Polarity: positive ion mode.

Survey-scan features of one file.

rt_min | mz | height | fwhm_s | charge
2.52 | 318.878 | 1.5e4 | 3 | -
2.52 | 273.954 | 1.3e4 | 36 | -
2.52 | 429.253 | 1.3e4 | 2 | -
2.52 | 231.907 | 1.1e4 | 10 | -
2.52 | 120.079 | 9.4e3 | 1 | -
2.52 | 364.186 | 1.0e4 | 3 | -
2.52 | 585.372 | 9.8e3 | 2 | -
2.53 | 557.251 | 5.7e3 | 2 | -
2.53 | 314.545 | 5.0e3 | 2 | -
2.53 | 411.904 | 4.9e3 | 2 | -
2.53 | 304.162 | 3.8e3 | 2 | -
2.53 | 535.882 | 2.7e4 | 2 | 3
2.53 | 784.341 | 2.6e4 | 2 | 2
2.53 | 402.166 | 2.1e4 | 2 | 2
2.53 | 402.415 | 1.9e4 | 2 | -
2.53 | 490.212 | 1.7e4 | 2 | 3
2.53 | 518.575 | 1.7e4 | 2 | 3
2.53 | 776.358 | 1.6e4 | 3 | 2
2.53 | 488.281 | 1.5e4 | 2 | 1
2.53 | 388.685 | 1.5e4 | 2 | 2
2.53 | 530.555 | 1.5e4 | 2 | 3
2.53 | 617.324 | 1.3e4 | 2 | 1
2.53 | 388.934 | 1.3e4 | 2 | 2
2.53 | 803.314 | 1.0e4 | 2 | 2
2.53 | 417.244 | 9.8e3 | 2 | 1
2.53 | 548.532 | 9.7e3 | 2 | 3
2.53 | 795.329 | 9.0e3 | 2 | 2
2.53 | 528.554 | 7.9e3 | 2 | 3
2.53 | 396.672 | 7.8e3 | 3 | -
2.53 | 398.168 | 7.8e3 | 2 | -
2.53 | 400.132 | 7.5e3 | 2 | 2
2.53 | 715.837 | 7.2e3 | 1 | -
2.53 | 543.207 | 6.9e3 | 2 | 3
2.53 | 622.293 | 6.6e3 | 2 | 1
2.53 | 842.375 | 6.2e3 | 2 | -
2.53 | 745.380 | 5.7e3 | 2 | -
2.53 | 541.206 | 5.6e3 | 2 | -
2.53 | 457.214 | 5.4e3 | 2 | -
2.53 | 411.650 | 4.9e3 | 2 | 2
2.53 | 522.234 | 4.6e3 | 2 | -
2.53 | 396.421 | 4.2e3 | 3 | -
2.53 | 406.157 | 4.0e3 | 2 | -
2.53 | 688.355 | 3.8e3 | 2 | -
2.53 | 765.652 | 3.7e3 | 1 | -
2.53 | 814.811 | 3.6e3 | 2 | -
2.53 | 913.413 | 3.5e3 | 2 | -
2.54 | 295.127 | 1.0e4 | 2 | -
2.54 | 529.297 | 8.8e3 | 2 | 2
2.54 | 761.312 | 7.5e3 | 2 | 1
2.54 | 456.726 | 5.5e3 | 2 | -
2.54 | 176.555 | 5.0e3 | 11 | -
2.54 | 304.820 | 4.2e3 | 2 | 3
2.54 | 470.728 | 3.7e3 | 4 | -
2.54 | 381.161 | 3.6e3 | 2 | -
2.54 | 268.154 | 2.6e4 | 2 | -
2.54 | 594.804 | 2.3e4 | 2 | 2
2.54 | 409.523 | 1.3e4 | 2 | 3
2.54 | 437.753 | 9.6e3 | 2 | 2
2.54 | 521.269 | 8.4e3 | 1 | -
2.54 | 307.394 | 7.0e3 | 2 | -
2.54 | 613.788 | 6.9e3 | 2 | -
2.54 | 588.774 | 5.2e3 | 2 | -
2.54 | 589.032 | 4.6e3 | 2 | -
2.54 | 236.070 | 4.6e3 | 2 | -
2.54 | 307.644 | 4.2e3 | 2 | -
2.55 | 560.256 | 1.2e4 | 2 | 3
2.55 | 820.905 | 1.0e4 | 2 | 2
2.55 | 507.283 | 5.8e3 | 2 | 2
2.55 | 528.785 | 5.1e3 | 3 | -
2.55 | 588.522 | 4.3e3 | 3 | -
2.55 | 839.874 | 4.3e3 | 2 | 2
2.56 | 327.202 | 2.7e4 | 2 | 1
2.56 | 344.227 | 1.9e4 | 2 | 1
2.56 | 460.925 | 9.5e3 | 2 | 3
2.56 | 130.159 | 5.2e3 | 7 | -
2.56 | 481.224 | 1.1e4 | 2 | 2
2.56 | 384.236 | 6.4e3 | 2 | 2
2.56 | 147.035 | 4.7e3 | 18 | -
2.56 | 365.156 | 4.4e3 | 2 | -
2.57 | 519.248 | 1.3e4 | 2 | 2
2.57 | 236.999 | 5.5e3 | 8 | -
2.57 | 476.559 | 5.3e3 | 2 | 3
2.57 | 379.242 | 5.0e3 | 2 | 2
2.57 | 359.152 | 3.9e3 | 1 | 3
2.58 | 378.160 | 1.2e4 | 2 | 3
2.58 | 372.220 | 7.8e3 | 3 | -
2.58 | 566.731 | 5.0e3 | 2 | -
2.58 | 695.362 | 5.0e3 | 2 | 2
2.58 | 236.073 | 4.5e3 | 4 | -
2.58 | 154.004 | 3.9e3 | 69 | -
2.58 | 381.671 | 3.6e3 | 2 | -
2.58 | 463.909 | 2.1e4 | 3 | 3
2.58 | 491.751 | 2.0e4 | 2 | 2
2.58 | 358.200 | 1.0e4 | 2 | -
2.59 | 401.837 | 1.1e4 | 2 | 3
2.59 | 471.596 | 1.0e4 | 2 | 3
2.59 | 246.170 | 7.9e3 | 2 | -
2.59 | 386.729 | 4.7e3 | 2 | -
2.60 | 472.274 | 4.5e3 | 3 | -
2.60 | 461.266 | 4.4e3 | 1 | -
2.60 | 602.246 | 4.2e3 | 2 | -
2.60 | 456.233 | 2.6e4 | 2 | 2
2.60 | 475.213 | 4.6e3 | 2 | -
2.61 | 709.936 | 9.9e3 | 2 | -
2.61 | 710.078 | 9.6e3 | 2 | -
2.61 | 828.255 | 6.9e3 | 3 | -
2.61 | 709.794 | 6.6e3 | 3 | -
2.61 | 828.090 | 6.3e3 | 2 | -
2.61 | 710.370 | 6.3e3 | 2 | -
2.61 | 827.927 | 5.3e3 | 2 | 3
2.61 | 663.797 | 4.5e3 | 1 | 1
2.61 | 336.397 | 3.6e3 | 3 | 2
2.61 | 448.189 | 3.0e4 | 2 | 3
2.61 | 516.290 | 1.0e4 | 2 | 2
2.61 | 671.777 | 9.2e3 | 2 | 2
2.61 | 710.221 | 7.9e3 | 3 | -
2.61 | 460.838 | 7.0e3 | 2 | -
2.62 | 774.396 | 7.7e3 | 2 | -
2.62 | 406.678 | 6.8e3 | 2 | 2
2.62 | 416.541 | 6.1e3 | 2 | 3
2.62 | 387.707 | 5.9e3 | 2 | -
2.62 | 177.137 | 4.5e3 | 6 | -
2.62 | 403.892 | 1.5e4 | 2 | 3
2.62 | 605.828 | 1.1e4 | 2 | -
2.62 | 397.889 | 6.3e3 | 2 | 3
2.62 | 126.990 | 5.3e3 | 13 | -
2.62 | 608.310 | 4.6e3 | 3 | 2
2.63 | 442.591 | 2.3e4 | 2 | 3
2.63 | 383.898 | 1.2e4 | 2 | 3
2.63 | 575.342 | 7.9e3 | 2 | 2
2.63 | 273.955 | 7.1e3 | 13 | -
2.63 | 663.377 | 6.2e3 | 2 | -
2.63 | 733.844 | 6.0e3 | 2 | 2
2.63 | 508.776 | 4.5e3 | 2 | -
2.63 | 677.803 | 4.1e3 | 2 | -
2.63 | 500.938 | 3.9e3 | 2 | 1
2.64 | 177.949 | 5.5e3 | 3 | -
2.64 | 502.215 | 5.2e3 | 2 | 3
2.64 | 725.401 | 2.1e4 | 2 | 2
2.64 | 483.939 | 2.0e4 | 2 | 3
2.64 | 363.206 | 1.7e4 | 3 | 2
2.64 | 363.456 | 1.4e4 | 2 | -
2.64 | 758.376 | 4.1e3 | 2 | 2
2.64 | 755.862 | 4.0e3 | 2 | -
2.64 | 530.285 | 3.8e3 | 2 | -
2.64 | 762.048 | 3.7e3 | 2 | 3
2.64 | 744.378 | 3.7e3 | 2 | -
2.65 | 350.113 | 1.5e4 | 2 | 2
2.65 | 564.971 | 5.8e3 | 2 | -
2.65 | 736.386 | 5.0e3 | 2 | 2
2.65 | 661.270 | 4.4e3 | 2 | 1
2.65 | 369.085 | 4.1e3 | 2 | 2
2.65 | 424.234 | 4.0e3 | 2 | -
2.65 | 755.372 | 4.0e3 | 2 | -
2.65 | 699.209 | 3.5e3 | 2 | -
2.66 | 388.253 | 2.8e4 | 2 | 1
2.66 | 371.226 | 1.4e4 | 2 | -
2.66 | 272.936 | 8.0e3 | 3 | -
2.67 | 519.766 | 1.6e4 | 2 | 2
2.67 | 491.257 | 7.0e3 | 2 | -
2.67 | 362.237 | 5.7e3 | 3 | -
2.67 | 359.493 | 5.3e3 | 2 | 3
2.67 | 667.100 | 5.0e3 | 2 | -
2.67 | 319.136 | 4.4e3 | 2 | -
2.67 | 493.792 | 3.5e3 | 3 | 2
2.68 | 139.018 | 9.7e3 | 132 | -
2.68 | 666.842 | 3.9e3 | 2 | 2
2.68 | 706.293 | 3.7e3 | 2 | -
2.68 | 471.202 | 8.8e3 | 2 | 3
2.68 | 353.653 | 5.4e3 | 2 | -
2.68 | 533.288 | 5.1e3 | 2 | -
2.68 | 433.194 | 5.0e3 | 2 | 3
2.69 | 272.186 | 1.6e4 | 2 | -
2.69 | 537.613 | 1.1e4 | 2 | 3
2.69 | 377.145 | 9.0e3 | 2 | 1
2.69 | 418.202 | 7.3e3 | 2 | -
2.69 | 336.192 | 5.1e3 | 1 | -
2.69 | 550.940 | 4.9e3 | 3 | -
2.69 | 628.838 | 4.8e3 | 3 | 2
2.69 | 578.311 | 4.5e3 | 2 | 2
2.69 | 413.456 | 4.3e3 | 2 | 2
2.69 | 399.125 | 4.2e3 | 2 | -
2.69 | 417.703 | 3.0e4 | 2 | -
2.69 | 556.265 | 2.4e4 | 2 | 3
2.69 | 814.918 | 2.2e4 | 2 | 2
2.69 | 215.125 | 1.0e4 | 2 | -
2.69 | 672.352 | 9.3e3 | 2 | 2
2.69 | 446.240 | 7.4e3 | 3 | -
2.69 | 568.912 | 5.9e3 | 2 | -
2.69 | 418.210 | 5.9e3 | 3 | -
2.69 | 426.941 | 5.5e3 | 3 | 2
2.69 | 427.187 | 5.2e3 | 2 | -
2.69 | 833.891 | 4.7e3 | 2 | 2
2.69 | 413.709 | 4.5e3 | 2 | -
2.69 | 409.723 | 4.5e3 | 2 | -
2.69 | 551.610 | 3.5e3 | 2 | -
2.70 | 419.249 | 1.2e4 | 2 | 1
2.70 | 575.303 | 1.1e4 | 1 | 3
2.70 | 335.616 | 5.4e3 | 2 | -
2.70 | 373.843 | 1.3e4 | 2 | 3
